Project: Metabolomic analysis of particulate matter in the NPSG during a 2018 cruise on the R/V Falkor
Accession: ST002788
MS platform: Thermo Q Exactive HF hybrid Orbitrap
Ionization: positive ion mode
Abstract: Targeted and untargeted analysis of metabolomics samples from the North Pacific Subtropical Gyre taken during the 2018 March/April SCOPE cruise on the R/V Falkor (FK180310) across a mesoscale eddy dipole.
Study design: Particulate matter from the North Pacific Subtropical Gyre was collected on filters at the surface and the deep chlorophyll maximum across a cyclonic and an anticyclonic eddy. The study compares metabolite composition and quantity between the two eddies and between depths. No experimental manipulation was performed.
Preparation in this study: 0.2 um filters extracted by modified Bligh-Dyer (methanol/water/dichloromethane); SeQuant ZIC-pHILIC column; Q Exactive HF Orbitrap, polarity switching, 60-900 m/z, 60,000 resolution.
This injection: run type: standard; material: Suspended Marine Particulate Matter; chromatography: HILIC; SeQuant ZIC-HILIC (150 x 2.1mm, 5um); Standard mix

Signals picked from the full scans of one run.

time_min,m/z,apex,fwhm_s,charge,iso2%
18.96,199.993,3.1e4,24,-,-
18.96,131.070,3.0e4,5,-,-
18.97,306.191,3.8e4,101,-,-
18.97,227.299,3.5e4,5,-,-
18.97,201.001,3.2e4,53,-,-
18.97,105.066,3.0e4,8,-,-
18.99,186.113,3.3e4,12,-,-
19.02,272.010,3.2e4,19,-,-
19.05,112.087,4.7e4,24,-,-
19.05,91.030,3.5e4,42,-,-
19.05,648.885,3.4e4,44,-,-
19.08,135.117,3.1e4,16,-,-
19.08,232.119,3.1e4,36,-,-
19.11,115.123,3.3e4,54,-,-
19.14,83.018,9.4e4,24,-,-
19.14,90.526,9.2e4,90,-,-
19.14,183.032,6.2e4,36,-,-
19.16,241.144,4.4e4,150,-,-
19.16,228.069,3.6e4,28,-,-
19.16,232.155,3.5e4,36,-,-
19.17,156.102,3.5e4,51,-,-
19.17,244.191,3.4e4,37,-,-
19.17,392.228,3.1e4,15,-,-
19.17,271.974,3.0e4,5,-,-
19.22,227.301,3.4e4,28,-,-
19.23,71.030,3.9e4,26,-,-
19.23,149.082,3.8e4,33,-,-
19.23,396.037,3.4e4,56,-,-
19.23,649.883,3.3e4,23,-,-
19.25,84.045,3.6e4,51,-,-
19.26,212.986,3.0e4,15,-,-
19.28,202.040,3.7e4,29,-,-
19.28,123.112,3.5e4,7,-,-
19.28,97.001,3.2e4,25,-,-
19.29,289.984,6.1e4,167,-,-
19.29,229.016,3.3e4,20,-,-
19.29,174.113,3.3e4,22,-,-
19.29,237.911,3.2e4,19,-,-
19.31,74.531,3.9e4,76,-,-
19.34,135.081,3.3e4,16,-,-
19.35,152.128,6.2e4,174,-,-
19.38,192.954,4.5e4,79,-,-
19.38,327.001,4.0e4,29,-,-
19.38,312.017,3.4e4,18,-,-
19.40,211.097,4.5e4,26,-,-
19.40,159.008,3.5e4,27,-,-
19.41,183.036,5.2e4,30,-,-
19.41,209.117,3.6e4,151,-,-
19.41,456.959,3.5e4,10,-,-
19.41,218.139,3.1e4,9,-,-
19.43,191.957,4.4e4,274,-,-
19.43,225.038,3.3e4,15,-,-
19.43,392.288,3.2e4,19,-,-
19.44,241.155,3.9e4,28,-,-
19.44,150.091,3.1e4,26,-,-
19.47,102.128,3.5e4,30,-,-
19.49,119.090,6.7e4,23,-,-
19.49,170.089,3.6e4,38,-,-
19.49,127.017,3.4e4,42,-,-
19.49,167.154,3.3e4,8,-,-
19.50,101.028,1.1e5,237,-,-
19.50,269.035,4.9e4,81,-,-
19.50,336.326,3.0e4,15,-,-
19.52,309.041,3.0e4,36,-,-
19.52,244.191,3.0e4,23,-,-
19.53,255.159,3.3e4,16,-,-
19.53,348.202,3.1e4,43,-,-
19.53,167.093,3.0e4,43,-,-
19.55,192.138,5.1e4,61,-,-
19.55,102.029,4.4e4,25,-,-
19.55,202.005,3.0e4,17,-,-
19.56,216.969,3.0e4,15,-,-
19.58,136.076,3.1e4,11,-,-
19.59,140.082,5.7e4,108,-,-
19.59,177.026,4.9e4,58,-,-
19.59,250.129,3.4e4,15,-,-
19.61,232.119,3.6e4,37,-,-
19.61,151.087,3.5e4,38,-,-
19.63,217.006,6.2e4,143,-,-
19.63,308.170,3.9e4,60,-,-
19.63,213.149,3.7e4,20,-,-
19.63,117.103,3.3e4,13,-,-
19.63,135.081,3.2e4,50,-,-
19.63,279.159,3.1e4,13,-,-
19.63,105.066,3.0e4,17,-,-
19.64,140.997,9.8e4,152,-,-
19.64,218.003,6.8e4,60,-,-
19.64,72.045,3.7e4,65,-,-
19.64,237.911,3.2e4,20,-,-
19.64,222.149,3.2e4,28,-,-
19.66,123.965,8.1e4,222,-,-
19.66,136.000,4.8e4,32,-,-
19.66,163.075,4.7e4,525,-,-
19.66,117.989,4.0e4,50,-,-
19.66,284.295,3.7e4,8,-,-
19.66,278.212,3.3e4,14,-,-
19.67,392.228,3.8e4,27,-,-
19.67,218.139,3.4e4,17,-,-
19.67,100.040,3.4e4,24,-,-
19.67,151.075,3.0e4,73,-,-
19.69,232.155,3.7e4,36,-,-
19.69,151.098,3.0e4,10,-,-
19.72,136.996,4.3e4,65,-,-
19.72,116.953,3.4e4,21,-,-
19.72,215.972,3.2e4,8,-,-
19.73,90.055,3.2e4,21,-,-
19.78,71.030,4.8e4,40,-,-
19.78,228.232,3.4e4,65,-,-
19.78,74.033,3.3e4,17,-,-
19.78,227.298,3.0e4,20,-,-
19.79,264.144,3.1e4,10,-,-
19.79,229.016,3.1e4,14,-,-
19.79,134.963,3.1e4,17,-,-
19.81,260.150,3.5e4,64,-,-
19.82,98.991,6.8e4,24,-,-
19.82,174.113,3.3e4,17,-,-
19.82,211.097,3.2e4,25,-,-
19.85,167.154,3.4e4,8,-,-
19.85,161.096,3.2e4,100,-,-
19.87,180.998,4.4e4,124,-,-
19.87,392.228,3.7e4,13,-,-
19.87,202.040,3.2e4,28,-,-
19.88,129.091,3.3e4,44,-,-
19.90,523.896,4.2e4,79,-,-
19.90,163.133,3.4e4,29,-,-
19.90,250.129,3.1e4,10,-,-
19.91,223.097,5.4e4,83,-,-
19.91,196.961,5.1e4,48,-,-
19.91,183.032,4.6e4,15,-,-
19.91,225.038,3.5e4,35,-,-
19.93,98.991,8.8e4,11,-,-
19.93,216.969,3.7e4,101,-,-
19.96,380.228,3.4e4,21,-,-
19.96,257.139,3.1e4,22,-,-
19.97,122.970,5.3e4,18,-,-
19.97,227.299,3.3e4,36,-,-
19.97,149.096,3.1e4,25,-,-
19.99,140.082,5.1e4,14,-,-
19.99,279.159,3.3e4,66,-,-
19.99,102.536,3.1e4,15,-,-
20.05,322.186,4.3e4,76,-,-
20.06,98.991,9.6e4,13,-,-
20.06,348.202,3.6e4,19,-,-
20.06,288.181,3.1e4,33,-,-
20.08,368.897,3.9e4,32,-,-
20.08,271.154,3.0e4,10,-,-
20.09,274.165,3.0e4,15,-,-
20.09,96.056,3.0e4,23,-,-
20.11,196.974,5.2e4,72,-,-
20.11,313.143,3.5e4,15,-,-
20.11,303.926,3.5e4,43,-,-
20.13,122.970,8.2e4,39,-,-
20.13,183.035,3.6e4,15,-,-
20.13,237.911,3.4e4,26,-,-
20.13,151.087,3.3e4,45,-,-
20.13,229.144,3.2e4,25,-,-
20.14,290.269,3.6e4,13,-,-
20.14,336.326,3.1e4,20,-,-
20.16,188.942,3.2e4,13,-,-
20.19,267.977,9.9e4,111,-,-
20.19,222.953,9.4e4,49,-,-
20.20,140.082,6.6e4,11,-,-
20.20,165.012,6.3e4,44,-,-
20.20,223.021,6.2e4,38,-,-
20.20,181.994,5.4e4,101,-,-
20.20,307.956,4.3e4,106,-,-
20.20,354.978,4.0e4,26,-,-
20.22,284.927,4.4e4,39,-,-
20.22,224.950,3.1e4,11,-,-
20.22,295.978,3.0e4,22,-,-
20.23,238.951,6.1e4,84,-,-
20.23,239.964,5.7e4,68,-,-
20.25,98.991,8.4e4,6,-,-
20.25,200.005,4.7e4,74,-,-
20.25,312.016,3.3e4,37,-,-
20.26,225.984,5.8e4,107,-,-
20.26,277.199,3.9e4,134,-,-
20.26,137.981,3.3e4,68,-,-
20.26,178.083,3.1e4,53,-,-
20.28,302.925,7.9e4,58,-,-
20.28,218.955,4.5e4,35,-,-
20.28,112.062,4.3e4,18,-,-
20.28,226.937,3.8e4,25,-,-
20.28,246.170,3.1e4,69,-,-
20.29,272.970,9.9e4,66,-,-
20.29,140.082,7.0e4,40,-,-
20.29,306.191,3.6e4,18,-,-
20.29,102.536,3.5e4,23,-,-
20.29,136.105,3.4e4,79,-,-
20.31,162.929,6.3e4,59,-,-
20.31,224.988,5.7e4,54,-,-
20.31,311.966,4.0e4,60,-,-
20.31,136.950,3.9e4,34,-,-
20.31,380.228,3.3e4,11,-,-
20.31,260.912,3.2e4,16,-,-
20.32,96.056,4.2e4,34,-,-
20.32,179.054,3.8e4,49,-,-
20.32,197.154,3.3e4,26,-,-
20.32,274.274,3.1e4,16,-,-
20.35,237.954,6.7e4,77,-,-
